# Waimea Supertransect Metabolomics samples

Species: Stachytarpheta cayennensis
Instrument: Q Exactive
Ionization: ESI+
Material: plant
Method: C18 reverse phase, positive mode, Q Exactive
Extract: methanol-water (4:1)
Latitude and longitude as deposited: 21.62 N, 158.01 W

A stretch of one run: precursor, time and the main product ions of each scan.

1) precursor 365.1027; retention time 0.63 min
# minor
143.0188 155.0185 157.0343 185.0425 245.0502 259.0660 263.0614 319.0873
# major
203.0528 365.1059

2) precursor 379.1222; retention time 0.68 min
# minor
361.0736
# major
203.0525 217.0681 379.1219

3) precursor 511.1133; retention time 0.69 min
# minor
169.0345 273.0813 335.0969 511.1126
# major
143.0189 245.0503 259.0662 263.0616 319.0865 437.0775

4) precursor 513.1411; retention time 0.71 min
# minor
190.9868 219.0719 245.0502 259.0665 263.0618 275.0603
# major
321.1036 337.1100 513.1398

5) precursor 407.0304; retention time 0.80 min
# minor
117.0398 127.0241 185.0657 211.0450 213.0605 257.0503
# major
145.0345 195.0501 215.0161 239.0397

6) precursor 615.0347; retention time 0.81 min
# major
98.9757 124.9910 143.0015 161.0120 186.9912 205.0018 223.0123 248.9914 404.9973 423.0078

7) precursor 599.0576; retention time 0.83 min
# major
145.0344 185.0656 195.0500 213.0604 239.0398 257.0504 301.0399 371.0088 389.0196 407.0302

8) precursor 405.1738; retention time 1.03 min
# minor
96.9877 113.0712 134.0806 157.0470 186.9918 203.0522 225.1103 243.1692
# major
271.1149 405.1739

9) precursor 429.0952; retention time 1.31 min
# minor
118.9716 132.9873 147.0392 175.0343 191.0290 229.1015 236.9996
# major
161.0184 237.0344

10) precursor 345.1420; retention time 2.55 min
# minor
137.0596 327.1314
# major
163.0603 345.1429

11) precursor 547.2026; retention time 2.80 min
# minor
85.0290 159.0439 209.0808
# major
140.0680 149.0596 177.0545 191.0700 195.0651 371.1670 547.2010

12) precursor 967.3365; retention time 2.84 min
# minor
149.0597
# major
159.0439 177.0545 191.0701 195.0651 209.0807

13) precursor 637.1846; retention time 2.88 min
# minor
149.0598 191.0701 195.0650 210.0838 411.0372
# major
177.0544 209.0806

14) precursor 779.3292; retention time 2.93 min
# minor
429.1364
# major
301.1253 373.1829

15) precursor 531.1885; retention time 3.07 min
# minor
177.1634 185.1325 193.1583 355.1711
# major
175.1479 201.1271 213.1271 231.1376 232.1454

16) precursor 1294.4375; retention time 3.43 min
# minor
85.0288 255.1013 325.0914
# major
163.0387 283.0960 301.1066 319.1171

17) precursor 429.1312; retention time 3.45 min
# minor
185.0422 203.0517 231.0630 249.0735 267.0851 267.1194 289.0893 411.1975
# major
217.0469 429.1364

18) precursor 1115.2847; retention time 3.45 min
# minor
97.0287 145.0285 287.0536 289.0706 325.0912
# major
121.0286 163.0388 315.0501 451.1018 469.1125

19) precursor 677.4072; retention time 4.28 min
# minor
157.1531 387.1198 497.3436
# major
677.4047

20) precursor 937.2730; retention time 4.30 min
# minor
117.0335 339.1061 435.1065
# major
145.0283 177.0545 453.1175

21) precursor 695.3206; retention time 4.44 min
# minor
130.1321 163.0749 354.8182 392.1888 423.8511 474.4042 595.2413
# major
467.1882 469.2029 695.3167

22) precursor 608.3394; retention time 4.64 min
# minor
287.1618 300.1400 361.2360 406.2966 423.8141 486.3570
# major
398.2149 510.2656 608.3393

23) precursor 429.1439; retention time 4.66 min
# minor
217.0470
# major
161.0594 175.0385 189.0545 190.0622 191.0701 193.0858 221.0804 347.0916 365.1002

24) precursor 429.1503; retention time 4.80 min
# minor
175.0381 217.0469 249.0739
# major
159.0439 189.0542 190.0624 191.0701 221.0807 365.1012 397.1284

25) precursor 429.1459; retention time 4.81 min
# minor
161.0599 175.0383
# major
159.0439 189.0540 190.0624 191.0700 217.0461 221.0810 365.1025 397.1271

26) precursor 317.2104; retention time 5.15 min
# major
107.0858 109.1014 119.0855 137.0958 151.0753 189.1271 203.0706 207.1382 243.1386 317.2094

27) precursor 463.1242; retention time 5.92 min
# minor
81.0703 123.1169 191.1045 293.1712 310.1341 310.1668 365.1568
# major
209.1142 215.0525 383.1668

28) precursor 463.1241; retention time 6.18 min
# minor
81.0704 191.1045 287.0552 293.1717 365.1556
# major
209.1147 215.0524 383.1670

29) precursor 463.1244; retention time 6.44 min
# minor
191.1046 383.2157 445.2935
# major
209.1145 215.0524 383.1672

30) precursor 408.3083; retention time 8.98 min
# minor
136.0731
# major
81.0191 94.0266 150.0893 164.1040 178.1199 206.1514 221.1756 250.1772 266.1717

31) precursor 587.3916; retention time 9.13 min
# minor
307.1519 412.1701 472.5266 554.4233
# major
251.1260 587.3913

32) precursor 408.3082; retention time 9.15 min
# minor
192.1361
# major
81.0190 94.0268 150.0888 164.1046 178.1206 206.1520 221.1748 250.1774 266.1727

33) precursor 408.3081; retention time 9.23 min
# major
81.0191 94.0268 150.0893 164.1040 178.1203 192.1359 206.1518 221.1747 250.1773 266.1721

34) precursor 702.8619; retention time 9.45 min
# minor
362.9258
# major
90.9771 158.9640 226.9512

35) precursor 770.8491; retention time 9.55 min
# minor
430.9142
# major
90.9771 158.9639 226.9511 362.9245

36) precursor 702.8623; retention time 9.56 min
# major
90.9771 158.9640 226.9512 362.9257

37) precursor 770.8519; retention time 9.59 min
# minor
362.9255 430.9142
# major
90.9770 158.9639 226.9512

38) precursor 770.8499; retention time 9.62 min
# minor
294.9388 430.9140
# major
90.9771 158.9639 226.9511 362.9258

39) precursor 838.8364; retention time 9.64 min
# minor
430.9154
# major
90.9771 158.9638 226.9511 362.9249

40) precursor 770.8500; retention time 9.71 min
# minor
362.9258 430.9131
# major
90.9771 158.9640 226.9511

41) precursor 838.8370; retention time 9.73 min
# minor
294.9391 430.9105
# major
90.9771 158.9639 226.9512 362.9256

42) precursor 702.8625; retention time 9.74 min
# minor
362.9259
# major
90.9771 158.9640 226.9512

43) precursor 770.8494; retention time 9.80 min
# minor
430.9130
# major
90.9771 158.9638 226.9512 362.9251

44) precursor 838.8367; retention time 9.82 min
# minor
430.9117
# major
90.9771 158.9639 226.9512 362.9257

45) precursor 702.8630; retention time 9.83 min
# minor
362.9250
# major
90.9770 158.9639 226.9512

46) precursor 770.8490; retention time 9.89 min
# minor
430.9122
# major
90.9771 158.9639 226.9513 362.9254

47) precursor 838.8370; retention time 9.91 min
# minor
430.9141
# major
90.9771 158.9639 226.9512 362.9256

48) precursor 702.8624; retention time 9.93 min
# minor
362.9256
# major
90.9771 158.9639 226.9512

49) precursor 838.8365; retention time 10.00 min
# minor
430.9161
# major
90.9771 158.9638 226.9511 362.9247

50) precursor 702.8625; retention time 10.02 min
# major
90.9771 158.9639 226.9513 362.9255

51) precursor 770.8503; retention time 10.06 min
# minor
362.9252 430.9121
# major
90.9771 158.9640 226.9512

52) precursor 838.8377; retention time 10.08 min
# minor
430.9137
# major
90.9771 158.9640 226.9512 362.9255

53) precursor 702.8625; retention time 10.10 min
# major
90.9771 158.9639 226.9512 362.9258

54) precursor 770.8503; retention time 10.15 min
# minor
362.9255 430.9129
# major
90.9771 158.9640 226.9514

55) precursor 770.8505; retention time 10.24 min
# minor
362.9247 430.9158
# major
90.9771 158.9640 226.9512

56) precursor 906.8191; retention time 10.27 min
# minor
99.1079 325.1797 340.9589 423.4771 430.9134 470.2280
# major
90.9771 158.9639 226.9513 362.9277

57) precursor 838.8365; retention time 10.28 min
# minor
226.9285 362.9258 430.9128
# major
90.9771 158.9640 226.9512

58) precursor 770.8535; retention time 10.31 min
# minor
362.9254 430.9131
# major
90.9771 158.9640 226.9513

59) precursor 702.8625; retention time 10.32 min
# minor
294.9377 362.9256
# major
90.9771 158.9640 226.9512

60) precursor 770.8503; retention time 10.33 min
# minor
362.9258 430.9161
# major
90.9771 158.9639 226.9512

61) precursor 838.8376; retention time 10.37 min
# minor
226.9286 430.9140
# major
90.9771 158.9641 226.9513 362.9258

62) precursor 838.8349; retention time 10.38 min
# minor
430.9136
# major
90.9771 158.9639 226.9513 362.9249

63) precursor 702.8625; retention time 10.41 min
# minor
362.9258
# major
90.9771 158.9639 226.9512

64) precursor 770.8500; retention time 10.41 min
# minor
362.9263 430.9148
# major
90.9770 158.9639 226.9511

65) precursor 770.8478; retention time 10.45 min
# minor
430.9123
# major
90.9770 158.9638 226.9512 362.9252

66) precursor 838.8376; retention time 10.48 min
# minor
430.9136
# major
90.9771 158.9640 226.9512 362.9247

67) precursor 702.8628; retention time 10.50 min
# minor
362.9260
# major
90.9771 158.9640 226.9512

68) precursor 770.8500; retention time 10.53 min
# minor
362.9259 430.9124
# major
90.9771 158.9640 226.9512

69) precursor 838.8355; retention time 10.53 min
# minor
430.9148
# major
90.9771 158.9639 226.9512 362.9259

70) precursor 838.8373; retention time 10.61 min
# minor
226.9286 362.9249 430.9120
# major
90.9771 158.9640 226.9513

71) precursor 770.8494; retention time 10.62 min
# minor
362.9268 430.9127
# major
90.9771 158.9640 226.9513

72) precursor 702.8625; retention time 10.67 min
# minor
362.9257
# major
90.9771 158.9640 226.9513

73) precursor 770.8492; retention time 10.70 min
# minor
362.9265 430.9138
# major
90.9771 158.9639 226.9512

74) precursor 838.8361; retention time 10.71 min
# minor
430.9129
# major
90.9771 158.9640 226.9512 362.9254

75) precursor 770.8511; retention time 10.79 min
# minor
362.9255 430.9138
# major
90.9771 158.9638 226.9512

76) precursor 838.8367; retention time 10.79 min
# minor
430.9141
# major
90.9771 158.9639 226.9513 362.9253

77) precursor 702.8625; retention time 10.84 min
# minor
362.9259
# major
90.9771 158.9639 226.9512

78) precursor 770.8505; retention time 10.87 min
# minor
226.9286
# major
90.9771 158.9639 226.9512 362.9253

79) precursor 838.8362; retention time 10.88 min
# minor
430.9128 575.5640
# major
90.9770 158.9641 226.9510 362.9270

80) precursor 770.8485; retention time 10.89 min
# minor
430.9118
# major
90.9770 158.9639 226.9513 362.9258

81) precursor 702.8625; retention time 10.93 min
# minor
362.9263
# major
90.9771 158.9640 226.9512

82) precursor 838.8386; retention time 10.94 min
# minor
430.9140
# major
90.9771 158.9640 226.9512 362.9276

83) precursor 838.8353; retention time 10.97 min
# minor
205.9515 226.9725 430.9146 507.7186 825.3193
# major
90.9771 158.9639 226.9514 362.9261

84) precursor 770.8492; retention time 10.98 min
# minor
362.9262
# major
90.9772 158.9640 226.9513

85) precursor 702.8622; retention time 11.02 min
# minor
362.9265
# major
90.9771 158.9639 226.9511

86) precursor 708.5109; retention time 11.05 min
# minor
223.0678 310.1505 327.0786 553.3431
# major
383.1417 439.2028 495.2648 551.3282 607.3895 663.4542

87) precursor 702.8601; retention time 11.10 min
# minor
362.9262
# major
90.9771 158.9640 226.9512

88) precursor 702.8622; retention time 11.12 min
# minor
362.9241
# major
90.9771 158.9640 226.9512

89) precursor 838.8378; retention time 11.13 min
# minor
91.9464 242.7691 245.8311 313.7390 430.9132
# major
90.9771 158.9639 226.9511 362.9280

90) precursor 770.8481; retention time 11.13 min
# minor
362.9262 430.9165
# major
90.9770 158.9639 226.9512

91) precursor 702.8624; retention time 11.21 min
# minor
362.9264
# major
90.9771 158.9639 226.9512

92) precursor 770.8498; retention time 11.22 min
# minor
362.9259
# major
90.9770 158.9638 226.9511

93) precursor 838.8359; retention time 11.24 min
# minor
127.0175 430.9131 546.8893 719.2028 730.5769 807.5580
# major
90.9771 158.9639 226.9512 362.9252

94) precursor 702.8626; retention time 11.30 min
# minor
362.9253
# major
90.9771 158.9639 226.9511

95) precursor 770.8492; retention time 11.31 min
# minor
362.9254
# major
90.9771 158.9640 226.9514

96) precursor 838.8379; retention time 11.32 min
# minor
430.9128 699.6646 812.6705
# major
90.9770 158.9640 226.9513 362.9263

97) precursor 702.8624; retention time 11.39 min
# minor
362.9259
# major
90.9771 158.9639 226.9512

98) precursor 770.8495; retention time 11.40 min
# minor
430.9129
# major
90.9771 158.9638 226.9513 362.9266

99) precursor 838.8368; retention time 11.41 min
# minor
430.9150
# major
90.9772 158.9639 226.9513 362.9265

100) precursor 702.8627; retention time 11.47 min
# minor
362.9261
# major
90.9771 158.9639 226.9512

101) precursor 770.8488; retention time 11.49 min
# minor
362.9256 430.9158
# major
90.9771 158.9639 226.9512

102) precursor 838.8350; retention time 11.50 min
# minor
430.9127
# major
90.9770 158.9640 226.9511 362.9267

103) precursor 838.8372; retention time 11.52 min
# minor
430.9121
# major
90.9770 158.9639 226.9511 362.9258

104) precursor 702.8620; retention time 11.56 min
# minor
362.9261
# major
90.9770 158.9639 226.9511

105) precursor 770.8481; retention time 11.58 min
# minor
362.9241 430.9127
# major
90.9771 158.9639 226.9512

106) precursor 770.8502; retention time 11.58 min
# minor
362.9251 430.9142
# major
90.9771 158.9639 226.9512

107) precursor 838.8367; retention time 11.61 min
# minor
294.9388 430.9127
# major
90.9771 158.9640 226.9512 362.9257

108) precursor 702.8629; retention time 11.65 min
# minor
294.9396 362.9258
# major
90.9771 158.9639 226.9513

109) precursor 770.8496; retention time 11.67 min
# minor
362.9262 430.9148
# major
90.9771 158.9639 226.9513

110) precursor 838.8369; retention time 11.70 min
# minor
226.9285 430.9124
# major
90.9771 158.9639 226.9512 362.9259

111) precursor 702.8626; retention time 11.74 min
# minor
294.9389 362.9258
# major
90.9771 158.9639 226.9512

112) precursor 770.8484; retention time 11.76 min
# minor
362.9272 430.9142
# major
90.9771 158.9639 226.9513

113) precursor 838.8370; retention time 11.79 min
# minor
362.9256 430.9135
# major
90.9771 158.9640 226.9512

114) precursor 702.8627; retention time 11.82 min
# major
90.9771 158.9640 226.9513 362.9258

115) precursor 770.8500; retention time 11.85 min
# minor
362.9264 430.9134
# major
90.9771 158.9640 226.9512

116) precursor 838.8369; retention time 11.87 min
# minor
226.9286 430.9138
# major
90.9771 158.9639 226.9512 362.9260

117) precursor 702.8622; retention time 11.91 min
# minor
294.9392
# major
90.9771 158.9639 226.9512 362.9256

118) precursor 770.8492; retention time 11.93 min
# minor
294.9389 430.9131
# major
90.9771 158.9639 226.9513 362.9259
